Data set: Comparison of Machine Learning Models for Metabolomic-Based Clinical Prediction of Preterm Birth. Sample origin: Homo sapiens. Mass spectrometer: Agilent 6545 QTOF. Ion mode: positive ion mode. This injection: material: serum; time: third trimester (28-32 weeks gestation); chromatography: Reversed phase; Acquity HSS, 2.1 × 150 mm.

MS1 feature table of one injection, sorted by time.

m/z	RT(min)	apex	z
974.811	0.83	2.1e3	-
378.899	0.83	8.7e2	-
804.842	0.83	6.7e2	-
600.880	0.83	6.2e2	-
310.912	0.83	6.0e2	-
448.178	0.83	1.9e3	-
454.202	0.83	1.5e3	-
476.184	0.83	6.6e2	-
416.066	0.84	3.9e3	-
221.018	0.84	2.4e3	-
556.859	0.84	2.0e3	-
484.053	0.84	1.8e3	-
420.883	0.84	3.4e3	-
352.896	0.84	2.7e3	-
488.871	0.84	2.1e3	-
422.881	0.84	9.6e2	-
354.894	0.84	8.7e2	-
553.168	0.84	7.3e2	-
410.854	0.85	1.0e3	-
412.852	0.85	9.6e2	-
232.896	0.85	8.8e2	-
478.842	0.85	8.5e2	-
284.909	0.85	8.2e2	-
342.868	0.86	8.6e2	-
274.881	0.86	6.3e2	-
364.052	0.86	5.7e2	-
402.823	0.86	5.6e2	-
400.826	0.86	5.2e2	-
206.894	0.87	1.7e3	-
317.157	0.87	1.3e3	-
144.063	0.88	1.5e3	-
208.891	0.88	1.0e3	-
264.852	0.88	6.3e2	-
266.849	0.88	6.1e2	-
184.094	0.89	3.9e3	-
219.026	0.90	7.9e2	-
193.154	0.91	1.2e3	-
96.922	0.91	7.8e2	-
80.947	0.91	3.7e3	-
227.124	0.91	3.1e3	-
94.065	0.91	2.7e3	-
314.778	0.91	1.5e3	-
372.737	0.91	1.2e3	-
177.134	0.91	1.2e3	-
430.695	0.91	1.1e3	-
60.055	0.91	1.0e3	-
106.086	0.91	1.0e3	-
374.733	0.91	9.7e2	-
432.692	0.91	8.6e2	-
316.775	0.91	8.5e2	-
156.042	0.91	8.2e2	-
488.654	0.91	6.2e2	-
173.114	0.91	6.1e2	-
129.102	0.91	5.2e2	-
138.906	0.91	5.1e2	-
152.022	0.91	5.0e2	-
200.858	0.91	5.0e2	-
256.820	0.92	3.0e3	-
258.817	0.92	1.2e3	-
434.689	0.92	5.3e2	-
196.865	0.92	1.6e3	-
370.740	0.92	7.2e2	-
490.650	0.92	6.2e2	-
254.823	0.93	2.1e3	-
198.862	0.93	1.6e3	-
154.058	0.93	1.5e3	-
82.944	0.93	9.6e2	-
312.781	0.93	8.6e2	-
318.969	0.93	6.5e2	-
152.069	0.93	3.2e3	-
279.142	0.93	5.6e2	-
247.201	0.94	3.3e3	1
309.178	0.94	1.9e3	-
228.171	0.94	1.1e3	-
396.007	0.94	6.8e2	-
338.050	0.94	3.0e3	-
275.171	0.94	2.8e3	-
257.160	0.94	2.1e3	-
305.207	0.94	1.4e3	-
164.029	0.94	5.2e2	-
340.047	0.95	9.8e2	-
345.274	0.95	3.6e3	1
214.142	0.95	3.3e3	-
301.247	0.95	2.0e3	-
110.059	0.95	1.2e3	-
191.040	0.95	9.1e2	-
342.212	0.95	7.3e2	-
365.300	0.95	5.8e2	-
261.011	0.95	5.7e2	-
332.167	0.96	3.1e3	1
134.118	0.96	1.8e3	-
208.154	0.96	1.1e3	-
100.112	0.96	9.8e2	-
215.175	0.96	9.5e2	-
162.050	0.96	8.7e2	-
398.004	0.96	5.9e2	-
234.169	0.96	5.6e2	-
276.216	0.97	3.3e3	1
180.101	0.97	2.3e3	-
123.091	0.97	1.2e3	-
169.058	0.97	1.2e3	-
395.302	0.97	1.0e3	-
302.128	0.97	9.2e2	-
270.957	0.97	8.5e2	-
204.056	0.97	8.5e2	-
383.115	0.97	8.1e2	-
215.140	0.97	7.2e2	-
176.127	0.97	6.6e2	-
246.206	0.97	6.3e2	-
439.329	0.97	5.3e2	-
130.159	0.97	5.1e2	-
102.091	0.97	3.0e3	-
261.180	0.97	7.7e2	-
186.149	0.97	6.7e2	-
116.107	0.97	6.0e2	-
218.175	0.98	1.0e3	-
174.122	0.98	9.2e2	-
143.117	0.98	7.9e2	-
172.133	0.98	6.4e2	-
196.096	0.98	5.6e2	-
237.051	0.98	5.3e2	-
124.076	0.98	5.0e2	-
102.127	0.99	1.9e3	-
241.155	0.99	1.4e3	-
160.036	0.99	1.1e3	-
191.077	0.99	8.0e2	-
249.156	0.99	6.7e2	-
210.112	0.99	5.8e2	-
213.123	0.99	6.5e2	-
216.159	0.99	5.1e2	-
141.070	1.00	9.9e2	-
306.151	1.00	5.4e2	-
208.094	1.00	5.2e2	-
188.128	1.00	1.2e3	-
263.109	1.00	1.0e3	-
284.133	1.00	7.7e2	-
225.123	1.00	6.8e2	-
224.127	1.00	6.4e2	-
136.075	1.00	5.9e2	-
269.185	1.00	5.6e2	-
198.113	1.00	5.2e2	-
102.055	1.00	5.2e2	-
173.092	1.01	3.8e3	1
182.081	1.01	3.2e3	-
214.072	1.01	2.3e3	-
198.074	1.01	1.4e3	-
120.065	1.01	1.3e3	-
205.048	1.01	9.6e2	-
156.138	1.02	1.0e3	-
168.063	1.02	2.1e3	-
147.077	1.02	2.0e3	-
280.138	1.02	1.4e3	-
208.069	1.02	1.4e3	-
231.084	1.02	1.3e3	-
159.028	1.02	8.6e2	-
199.116	1.03	2.6e3	1
186.112	1.03	1.5e3	-
128.070	1.03	1.0e3	-
291.104	1.03	6.3e2	-
202.108	1.03	5.9e2	-
172.096	1.03	5.7e2	-
142.047	1.03	9.5e2	-
244.079	1.03	7.5e2	-
169.035	1.04	2.7e3	-
170.080	1.04	9.4e2	-
240.084	1.04	8.5e2	-
262.128	1.04	7.6e2	-
187.108	1.04	7.4e2	-
158.043	1.04	6.5e2	-
137.046	1.04	6.4e2	-
204.123	1.04	6.1e2	-
220.118	1.04	6.0e2	-
126.055	1.04	5.5e2	-
174.115	1.04	5.5e2	-
72.081	1.04	3.7e3	-
233.063	1.04	3.1e3	-
245.099	1.04	2.9e3	1
150.058	1.04	2.2e3	-
260.113	1.04	1.1e3	-
190.107	1.04	7.9e2	-
289.089	1.04	6.2e2	-
217.119	1.04	5.5e2	-
217.068	1.04	5.4e2	-
218.102	1.05	1.3e3	-
192.123	1.05	5.9e2	-
148.097	1.05	1.8e3	-
127.047	1.05	1.7e3	-
188.092	1.05	6.5e2	-
232.118	1.05	5.8e2	-
130.049	1.07	3.5e3	-
158.081	1.07	1.7e3	-
229.119	1.07	7.9e2	-
140.031	1.07	5.3e2	-
176.092	1.07	2.3e3	-
133.079	1.07	1.5e3	-
129.065	1.07	5.3e2	-
86.096	1.08	1.6e3	-
192.086	1.08	7.1e2	-
90.054	1.08	6.4e2	-
213.036	1.08	5.6e2	-
